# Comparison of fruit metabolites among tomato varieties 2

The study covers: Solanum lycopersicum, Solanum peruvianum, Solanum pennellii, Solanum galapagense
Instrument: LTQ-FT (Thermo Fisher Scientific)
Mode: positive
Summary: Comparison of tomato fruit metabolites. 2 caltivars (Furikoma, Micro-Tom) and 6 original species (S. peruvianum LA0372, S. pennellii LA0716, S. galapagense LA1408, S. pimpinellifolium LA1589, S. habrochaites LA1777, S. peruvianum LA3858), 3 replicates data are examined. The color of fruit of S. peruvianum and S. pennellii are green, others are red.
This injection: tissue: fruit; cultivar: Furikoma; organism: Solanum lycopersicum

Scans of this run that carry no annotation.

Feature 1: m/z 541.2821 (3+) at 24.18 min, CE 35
mz: 491.371, 497.748, 509.700, 525.695, 680.024, 736.529
intensity: 95, 31, 83, 62, 46, 999

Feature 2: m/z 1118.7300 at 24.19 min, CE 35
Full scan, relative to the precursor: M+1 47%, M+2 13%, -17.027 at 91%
mz: 496.088, 737.740, 876.614, 920.372, 938.281, 956.565, 986.176, 999.477, 1038.136, 1081.909
intensity: 478, 959, 223, 999, 505, 384, 446, 322, 918, 350

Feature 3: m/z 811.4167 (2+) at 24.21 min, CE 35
mz: 308.272, 666.251, 666.949, 680.377, 681.447, 682.943, 722.840, 723.602, 728.150, 736.761, 737.500, 788.302, 789.008, 793.706, 794.651, 802.114, 994.434, 995.490, 1065.389, 1066.408, 1067.476, 1164.610, 1165.600, 1166.578, 1221.312, 1222.505, 1223.615, 1359.433
intensity: 27, 110, 43, 634, 56, 22, 148, 34, 78, 999, 348, 172, 105, 89, 29, 47, 24, 60, 34, 89, 39, 94, 220, 57, 41, 73, 26, 20

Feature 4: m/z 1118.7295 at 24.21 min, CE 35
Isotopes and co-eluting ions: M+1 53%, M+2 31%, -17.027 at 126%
mz: 567.133, 681.003, 789.569, 949.254, 1036.360, 1078.357, 1085.411, 1086.167, 1090.471, 1117.057
intensity: 478, 511, 207, 654, 490, 491, 999, 557, 318, 679

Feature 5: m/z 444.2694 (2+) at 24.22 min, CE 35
mz: 242.949, 323.426, 327.480, 328.112, 353.930, 356.071, 408.506, 426.155, 435.603, 532.323, 645.408, 722.050
intensity: 26, 36, 95, 74, 27, 319, 24, 117, 35, 999, 87, 20

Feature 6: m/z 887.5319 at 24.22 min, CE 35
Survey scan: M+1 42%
mz: 254.279, 305.120, 322.355, 328.024, 350.214, 368.331, 385.388, 418.257, 469.334, 497.443, 515.367, 532.422, 581.308, 609.329, 627.432, 645.565, 676.647, 694.491, 695.481, 722.379, 740.394, 758.332, 839.560, 850.956, 851.715, 857.561, 869.426, 870.526
intensity: 50, 32, 118, 33, 168, 32, 66, 213, 27, 49, 470, 515, 115, 999, 98, 120, 35, 477, 45, 500, 598, 48, 160, 30, 69, 138, 931, 38

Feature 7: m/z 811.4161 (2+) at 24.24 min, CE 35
mz: 308.208, 666.358, 680.245, 680.992, 722.762, 723.491, 727.721, 728.419, 736.780, 737.439, 780.183, 788.531, 793.581, 794.461, 802.243, 995.386, 1065.493, 1066.523, 1067.458, 1164.609, 1165.509, 1166.414, 1221.723, 1222.631, 1223.665
intensity: 22, 128, 426, 179, 146, 52, 39, 39, 999, 293, 21, 276, 77, 28, 38, 34, 35, 72, 27, 117, 145, 51, 28, 89, 28

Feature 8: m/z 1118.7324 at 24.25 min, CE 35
mz: 811.271, 814.096, 855.438, 923.209, 954.031, 956.036, 1086.120, 1100.269
intensity: 358, 230, 335, 352, 182, 115, 999, 85

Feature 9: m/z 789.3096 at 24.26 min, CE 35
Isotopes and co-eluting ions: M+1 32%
mz: 267.218, 361.011, 548.246, 580.231, 595.050, 609.389, 623.234, 626.977, 627.677, 645.406, 698.721, 704.641, 708.337, 753.578, 757.401, 766.449, 771.323, 777.750
intensity: 167, 60, 569, 60, 162, 71, 202, 167, 60, 148, 655, 167, 99, 115, 999, 363, 690, 853

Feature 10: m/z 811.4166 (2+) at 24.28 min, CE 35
mz: 308.189, 666.233, 667.070, 671.531, 679.838, 680.513, 681.335, 722.909, 728.093, 736.912, 737.916, 788.504, 789.357, 793.649, 794.567, 802.406, 994.396, 995.454, 1065.379, 1066.492, 1067.430, 1164.501, 1165.553, 1166.569, 1221.703, 1222.653, 1223.684
intensity: 24, 90, 41, 26, 109, 386, 35, 123, 48, 999, 67, 195, 27, 76, 35, 27, 25, 35, 33, 61, 22, 61, 167, 42, 45, 50, 25

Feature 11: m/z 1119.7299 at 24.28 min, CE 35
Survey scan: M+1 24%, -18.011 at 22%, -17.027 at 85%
mz: 485.062, 529.166, 664.289, 705.508, 748.953, 764.523, 939.224, 957.224, 1033.301, 1043.573, 1087.236, 1100.638, 1101.300
intensity: 295, 193, 440, 195, 764, 472, 528, 572, 454, 558, 999, 547, 410

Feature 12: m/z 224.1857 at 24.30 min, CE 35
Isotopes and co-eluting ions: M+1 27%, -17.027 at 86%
mz: 148.175, 152.030, 154.088, 158.938, 161.172, 162.160, 168.093, 178.044, 180.855, 182.901, 187.144, 188.167, 189.059, 196.196, 196.904, 205.959, 207.064, 208.045, 210.012
intensity: 33, 21, 61, 38, 59, 54, 23, 66, 31, 319, 35, 75, 41, 107, 86, 141, 999, 429, 30

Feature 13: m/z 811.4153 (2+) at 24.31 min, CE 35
mz: 308.179, 665.812, 666.554, 671.445, 680.256, 681.064, 722.566, 723.235, 727.941, 736.765, 737.568, 788.507, 793.502, 794.475, 801.979, 994.372, 995.381, 1065.425, 1066.425, 1067.480, 1164.567, 1165.514, 1166.478, 1221.657, 1222.572, 1223.685
intensity: 43, 30, 105, 20, 539, 121, 50, 127, 49, 999, 345, 270, 84, 31, 40, 24, 45, 56, 79, 33, 100, 179, 83, 34, 72, 38

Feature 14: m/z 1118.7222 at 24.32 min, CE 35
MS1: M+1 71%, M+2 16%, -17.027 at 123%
mz: 357.739, 686.161, 809.005, 883.971, 912.593, 920.571, 962.254, 1005.236, 1031.950, 1049.973
intensity: 660, 579, 386, 300, 343, 176, 236, 604, 999, 960

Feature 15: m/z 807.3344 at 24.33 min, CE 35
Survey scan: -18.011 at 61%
mz: 554.410, 569.560, 592.132, 608.384, 610.494, 613.296, 634.351, 636.393, 645.261, 652.221, 654.072, 666.087, 668.260, 684.235, 687.158, 695.077, 713.389, 721.291, 731.120, 739.141, 753.234, 757.277, 770.994, 775.178, 784.830, 789.212
intensity: 25, 28, 46, 25, 44, 40, 115, 77, 43, 63, 36, 87, 21, 87, 29, 67, 31, 51, 77, 199, 143, 999, 62, 801, 39, 741

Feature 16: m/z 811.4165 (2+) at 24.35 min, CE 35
mz: 308.276, 666.171, 666.996, 680.269, 681.065, 722.702, 723.509, 728.151, 736.329, 736.977, 737.870, 788.314, 788.993, 793.605, 794.482, 994.480, 995.504, 1065.410, 1066.453, 1067.453, 1164.499, 1165.502, 1166.548, 1221.533, 1222.594
intensity: 23, 145, 32, 536, 105, 121, 43, 58, 139, 999, 44, 150, 86, 98, 23, 24, 37, 35, 86, 21, 93, 207, 52, 25, 67

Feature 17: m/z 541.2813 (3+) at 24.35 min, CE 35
mz: 491.312, 497.833, 509.673, 525.874, 582.904, 680.045, 736.487, 737.432
intensity: 122, 38, 103, 52, 22, 39, 999, 27

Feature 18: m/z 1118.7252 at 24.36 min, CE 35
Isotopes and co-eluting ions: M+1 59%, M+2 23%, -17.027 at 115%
mz: 359.241, 398.870, 599.048, 794.345, 874.585, 885.805, 938.713, 956.124, 1085.027, 1116.376
intensity: 89, 255, 271, 233, 164, 138, 223, 415, 999, 88

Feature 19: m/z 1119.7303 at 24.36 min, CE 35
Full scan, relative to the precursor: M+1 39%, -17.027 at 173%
mz: 412.665, 522.411, 559.358, 713.335, 900.558, 911.426, 957.247, 983.952, 1069.625, 1087.502
intensity: 515, 527, 326, 150, 376, 195, 330, 999, 255, 728

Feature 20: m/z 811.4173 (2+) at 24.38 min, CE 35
mz: 308.298, 666.398, 680.040, 680.722, 722.947, 724.106, 727.747, 728.482, 736.831, 737.483, 788.510, 789.510, 793.387, 794.133, 802.510, 994.386, 995.456, 1065.455, 1066.462, 1137.538, 1164.529, 1165.530, 1166.493, 1167.536, 1221.586, 1222.559, 1223.535, 1359.782
intensity: 26, 152, 246, 516, 200, 25, 35, 61, 999, 519, 259, 29, 62, 103, 20, 27, 37, 35, 63, 29, 99, 231, 76, 20, 25, 71, 37, 27

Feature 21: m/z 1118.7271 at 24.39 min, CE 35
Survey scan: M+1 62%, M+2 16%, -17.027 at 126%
mz: 475.249, 663.509, 794.436, 971.553, 1085.809, 1092.452
intensity: 392, 147, 366, 516, 999, 361

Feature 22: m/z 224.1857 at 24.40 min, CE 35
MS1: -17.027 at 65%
mz: 129.966, 136.120, 146.000, 148.104, 152.066, 153.061, 159.161, 166.120, 168.096, 178.164, 181.183, 183.088, 188.182, 189.167, 190.089, 193.213, 196.153, 197.031, 199.107, 200.926, 207.115, 208.078, 215.111
intensity: 31, 63, 24, 57, 50, 60, 37, 55, 89, 107, 40, 556, 70, 46, 102, 94, 163, 185, 25, 43, 999, 874, 179

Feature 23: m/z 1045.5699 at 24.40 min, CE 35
mz: 617.047, 726.119, 754.052, 782.455, 797.318, 914.856, 983.219, 1001.069, 1007.389, 1009.972, 1012.762, 1027.510
intensity: 315, 139, 315, 208, 999, 250, 772, 384, 509, 717, 588, 888

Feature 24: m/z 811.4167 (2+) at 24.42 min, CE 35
mz: 308.300, 666.181, 666.968, 679.833, 680.473, 722.842, 723.448, 736.949, 737.921, 788.291, 788.929, 793.648, 802.097, 995.488, 1065.562, 1066.495, 1164.490, 1165.496, 1166.560, 1221.630, 1222.488, 1223.564
intensity: 26, 98, 30, 93, 383, 86, 37, 999, 36, 106, 64, 96, 40, 27, 34, 50, 78, 153, 33, 21, 68, 24

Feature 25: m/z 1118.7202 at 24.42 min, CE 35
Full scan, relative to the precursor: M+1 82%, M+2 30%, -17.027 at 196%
mz: 468.956, 676.578, 693.161, 714.314, 741.137, 891.459, 957.431, 972.305, 988.115, 1033.333, 1061.302, 1086.591, 1087.544
intensity: 187, 331, 203, 999, 466, 290, 852, 575, 200, 358, 481, 389, 618

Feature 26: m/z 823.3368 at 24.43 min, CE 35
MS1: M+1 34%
mz: 271.112, 444.300, 448.212, 485.233, 488.321, 492.190, 520.283, 550.523, 567.259, 584.938, 593.026, 610.599, 611.217, 617.231, 624.868, 629.389, 643.270, 661.221, 671.107, 700.000, 703.331, 746.875, 755.260, 761.756, 773.254, 779.212, 791.310, 805.167
intensity: 61, 72, 128, 58, 119, 293, 49, 56, 58, 81, 60, 61, 683, 147, 65, 148, 722, 213, 73, 127, 51, 135, 144, 61, 658, 205, 999, 817

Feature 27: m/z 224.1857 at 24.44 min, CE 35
mz: 121.087, 154.122, 159.011, 160.007, 162.131, 168.137, 178.027, 180.143, 182.968, 188.194, 189.015, 190.158, 193.097, 196.046, 197.013, 199.023, 206.116, 207.094, 208.031, 214.129
intensity: 37, 78, 59, 32, 53, 56, 62, 35, 566, 93, 94, 41, 30, 145, 189, 36, 221, 999, 474, 22

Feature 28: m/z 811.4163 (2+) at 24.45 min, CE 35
mz: 308.222, 456.317, 665.799, 666.534, 680.231, 681.014, 722.949, 728.064, 728.917, 736.846, 737.550, 788.533, 793.679, 794.355, 801.990, 995.414, 1065.447, 1066.482, 1164.506, 1165.526, 1166.554, 1221.364, 1222.438, 1223.487
intensity: 29, 27, 35, 126, 481, 166, 138, 47, 26, 999, 308, 246, 120, 26, 46, 34, 36, 69, 82, 178, 71, 27, 85, 27

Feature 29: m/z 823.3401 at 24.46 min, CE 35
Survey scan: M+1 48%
mz: 444.323, 448.166, 460.254, 480.148, 488.062, 492.162, 520.387, 593.186, 611.201, 617.139, 625.336, 629.308, 642.504, 643.254, 650.200, 661.001, 661.667, 671.190, 682.184, 700.172, 747.194, 755.175, 773.143, 777.479, 779.132, 787.289, 791.203, 805.256
intensity: 76, 108, 255, 128, 92, 389, 119, 318, 771, 100, 73, 149, 70, 655, 79, 292, 60, 128, 72, 255, 182, 178, 594, 126, 87, 74, 999, 916

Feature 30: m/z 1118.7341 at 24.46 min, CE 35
mz: 648.194, 989.307, 1043.378, 1064.844
intensity: 628, 655, 244, 999

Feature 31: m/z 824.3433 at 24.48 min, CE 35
mz: 341.953, 369.215, 409.092, 449.212, 461.327, 481.111, 492.296, 493.318, 521.195, 594.256, 611.242, 612.253, 617.945, 630.491, 643.383, 644.300, 662.122, 671.339, 672.128, 683.232, 700.177, 701.180, 748.143, 774.242, 788.224, 791.395, 792.243, 806.183
intensity: 130, 80, 81, 63, 116, 90, 132, 249, 120, 209, 141, 511, 104, 83, 145, 715, 82, 110, 127, 185, 73, 83, 76, 443, 134, 130, 907, 999

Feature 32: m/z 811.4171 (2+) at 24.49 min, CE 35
mz: 456.235, 666.284, 667.107, 671.905, 680.290, 680.987, 722.751, 723.538, 727.900, 728.671, 736.777, 737.424, 788.518, 789.546, 793.410, 794.129, 994.349, 995.409, 1065.440, 1066.410, 1067.420, 1164.679, 1165.579, 1166.498, 1221.469, 1222.527, 1223.528
intensity: 21, 126, 45, 20, 511, 181, 128, 57, 68, 42, 999, 303, 234, 23, 81, 60, 25, 37, 48, 77, 27, 76, 180, 60, 27, 90, 38

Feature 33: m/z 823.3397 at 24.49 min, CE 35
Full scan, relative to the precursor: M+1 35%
mz: 281.305, 369.229, 444.291, 460.251, 480.269, 492.178, 520.076, 567.143, 593.203, 610.742, 611.406, 616.872, 628.987, 643.099, 654.073, 661.125, 668.122, 682.145, 699.522, 700.307, 737.150, 747.194, 755.146, 773.229, 779.283, 787.175, 791.192, 805.184
intensity: 42, 42, 51, 133, 97, 414, 138, 107, 232, 122, 437, 65, 201, 869, 46, 168, 47, 62, 74, 168, 99, 92, 172, 716, 45, 73, 999, 818

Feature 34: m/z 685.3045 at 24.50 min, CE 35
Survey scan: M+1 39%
mz: 211.226, 275.202, 308.305, 328.267, 412.341, 430.284, 437.001, 474.137, 492.965, 499.560, 522.965, 544.617, 548.414, 578.896, 592.437, 595.352, 599.373, 605.083, 609.086, 620.626, 623.251, 641.237, 652.898, 656.909, 663.169, 666.445, 667.157, 668.474
intensity: 115, 999, 100, 154, 81, 139, 204, 238, 148, 337, 344, 536, 85, 130, 264, 151, 223, 182, 140, 832, 216, 315, 705, 237, 209, 435, 522, 323

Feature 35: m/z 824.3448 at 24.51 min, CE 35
mz: 374.194, 460.198, 477.065, 479.957, 483.380, 492.182, 586.415, 594.361, 611.113, 612.146, 613.667, 618.253, 626.312, 644.146, 650.525, 662.329, 683.386, 701.194, 708.696, 738.167, 748.155, 756.527, 774.129, 780.336, 788.302, 792.244, 806.260, 811.682
intensity: 55, 55, 68, 59, 56, 112, 96, 86, 66, 375, 59, 93, 64, 662, 108, 151, 83, 183, 56, 124, 121, 129, 485, 109, 85, 856, 999, 59

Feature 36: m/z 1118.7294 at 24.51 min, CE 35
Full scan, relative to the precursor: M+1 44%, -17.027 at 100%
mz: 366.250, 591.331, 708.165, 716.366, 795.207, 870.198, 1082.273, 1086.282, 1089.904
intensity: 424, 907, 212, 146, 643, 999, 275, 806, 311

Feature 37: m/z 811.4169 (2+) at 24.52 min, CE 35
mz: 308.111, 456.244, 666.233, 667.063, 679.818, 680.448, 681.440, 722.894, 727.978, 728.790, 736.763, 737.494, 788.299, 788.994, 793.568, 794.600, 802.161, 994.449, 995.437, 1065.517, 1066.470, 1067.523, 1164.502, 1165.514, 1166.510, 1221.445, 1222.492, 1223.473
intensity: 25, 23, 136, 43, 95, 591, 31, 175, 49, 24, 999, 330, 152, 66, 144, 37, 47, 27, 52, 43, 86, 26, 91, 213, 58, 33, 93, 29

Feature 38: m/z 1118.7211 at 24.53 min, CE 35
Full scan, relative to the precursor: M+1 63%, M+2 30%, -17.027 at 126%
mz: 619.338, 830.101, 956.414, 989.408, 1086.281
intensity: 371, 510, 999, 145, 768

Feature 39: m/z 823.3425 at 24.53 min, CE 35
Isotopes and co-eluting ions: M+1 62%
mz: 337.189, 344.350, 422.226, 448.217, 460.163, 492.345, 520.173, 592.970, 611.250, 625.064, 628.772, 641.042, 643.197, 650.413, 651.991, 661.607, 667.905, 671.074, 682.104, 715.553, 737.094, 747.289, 755.283, 773.183, 779.193, 787.120, 791.144, 805.106
intensity: 55, 55, 56, 63, 120, 156, 59, 154, 451, 49, 77, 52, 675, 54, 86, 98, 83, 140, 84, 56, 74, 62, 73, 348, 72, 81, 999, 648

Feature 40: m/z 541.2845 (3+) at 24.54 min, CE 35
mz: 491.410, 497.977, 509.728, 525.674, 679.794, 736.525
intensity: 126, 34, 90, 62, 27, 999

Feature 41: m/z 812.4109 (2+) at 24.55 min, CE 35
mz: 308.155, 666.563, 667.470, 680.462, 681.299, 682.017, 723.004, 723.875, 728.172, 728.859, 737.032, 737.932, 739.026, 789.410, 794.547, 803.234, 994.460, 996.504, 1066.618, 1067.523, 1068.536, 1164.411, 1165.563, 1166.495, 1167.573, 1222.310, 1223.549, 1224.542
intensity: 25, 110, 90, 344, 370, 47, 101, 100, 29, 51, 498, 999, 25, 336, 151, 90, 23, 36, 60, 57, 40, 30, 94, 139, 115, 61, 53, 49

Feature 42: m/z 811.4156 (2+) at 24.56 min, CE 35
mz: 308.098, 666.207, 667.048, 680.263, 681.021, 714.326, 723.117, 728.213, 736.316, 736.998, 737.911, 788.323, 789.053, 793.663, 794.558, 995.469, 1065.457, 1066.418, 1164.504, 1165.548, 1166.589, 1221.541, 1222.500, 1223.500
intensity: 24, 133, 27, 414, 167, 20, 156, 70, 88, 999, 56, 179, 53, 105, 39, 23, 32, 56, 56, 190, 47, 50, 83, 38

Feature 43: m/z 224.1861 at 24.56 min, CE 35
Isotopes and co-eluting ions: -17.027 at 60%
mz: 161.132, 165.102, 167.900, 178.119, 182.156, 183.026, 187.185, 188.162, 206.068, 207.092, 208.082, 209.994
intensity: 34, 39, 26, 32, 52, 206, 89, 58, 43, 999, 300, 31

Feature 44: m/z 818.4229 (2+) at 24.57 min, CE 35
mz: 455.306, 472.271, 571.329, 666.091, 680.011, 680.975, 687.870, 722.562, 728.057, 736.484, 744.234, 744.955, 777.990, 785.916, 786.631, 800.691, 801.587, 808.326, 994.551, 995.596, 1065.478, 1066.598, 1136.497, 1164.519, 1165.494, 1221.469, 1222.519, 1358.559
intensity: 55, 89, 47, 251, 619, 36, 60, 160, 45, 714, 60, 82, 700, 45, 999, 115, 42, 49, 113, 51, 174, 86, 41, 451, 163, 190, 80, 64

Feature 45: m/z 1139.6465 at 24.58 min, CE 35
mz: 1010.540, 1053.468, 1081.568, 1082.567, 1111.588, 1121.582
intensity: 56, 36, 999, 37, 43, 360

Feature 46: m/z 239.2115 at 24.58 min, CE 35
mz: 70.042, 115.120, 131.150, 133.154, 134.837, 141.032, 151.105, 163.134, 167.214, 168.991, 177.219, 193.150, 194.005, 195.009, 196.986, 197.980, 202.072, 202.795, 208.069, 209.230, 209.985, 211.182, 212.069, 221.192, 222.122, 224.023, 230.158
intensity: 40, 51, 92, 214, 95, 92, 138, 61, 61, 43, 29, 380, 169, 259, 44, 75, 138, 256, 49, 313, 125, 245, 95, 999, 653, 29, 236

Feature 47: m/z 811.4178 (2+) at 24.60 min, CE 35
mz: 666.154, 666.963, 680.230, 681.005, 722.803, 723.522, 728.049, 736.782, 737.540, 788.302, 789.047, 793.310, 794.000, 802.076, 995.405, 1065.421, 1066.477, 1164.574, 1165.511, 1166.517, 1221.528, 1222.521
intensity: 136, 28, 526, 164, 128, 61, 72, 999, 338, 165, 71, 46, 86, 43, 34, 38, 109, 82, 184, 66, 34, 94

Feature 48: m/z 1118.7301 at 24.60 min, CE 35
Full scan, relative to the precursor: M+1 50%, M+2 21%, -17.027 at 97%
mz: 665.464, 744.406, 811.887, 855.149, 1016.747, 1086.277
intensity: 291, 907, 786, 999, 460, 979

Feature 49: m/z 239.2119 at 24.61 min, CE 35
mz: 70.884, 79.079, 91.001, 105.000, 111.002, 112.048, 114.945, 135.150, 141.972, 151.080, 169.037, 185.087, 193.078, 194.975, 198.225, 201.174, 203.949, 208.063, 211.071, 216.008, 221.182, 222.213, 222.865, 229.849
intensity: 21, 20, 32, 77, 60, 67, 54, 147, 46, 61, 173, 66, 112, 49, 183, 43, 87, 29, 115, 105, 208, 999, 60, 104

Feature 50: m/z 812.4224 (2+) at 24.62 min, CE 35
mz: 666.681, 667.420, 680.503, 681.434, 682.548, 723.126, 723.893, 728.547, 729.497, 736.796, 737.782, 738.829, 789.464, 790.526, 794.249, 795.068, 802.823, 996.450, 1066.575, 1067.426, 1068.526, 1164.511, 1165.498, 1166.488, 1167.517, 1222.501, 1223.568, 1224.523
intensity: 56, 73, 365, 319, 22, 84, 70, 55, 30, 257, 999, 20, 229, 22, 70, 72, 39, 26, 33, 45, 45, 21, 67, 106, 112, 46, 62, 40

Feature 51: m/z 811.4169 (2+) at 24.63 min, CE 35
mz: 665.931, 666.589, 671.884, 680.400, 681.390, 722.857, 723.576, 727.769, 728.508, 736.459, 737.083, 788.523, 789.416, 793.786, 801.935, 995.493, 1065.451, 1066.464, 1067.447, 1164.546, 1165.535, 1166.579, 1222.583, 1223.554
intensity: 35, 106, 23, 599, 43, 165, 53, 35, 47, 212, 999, 216, 23, 107, 26, 45, 39, 79, 21, 69, 167, 59, 85, 29
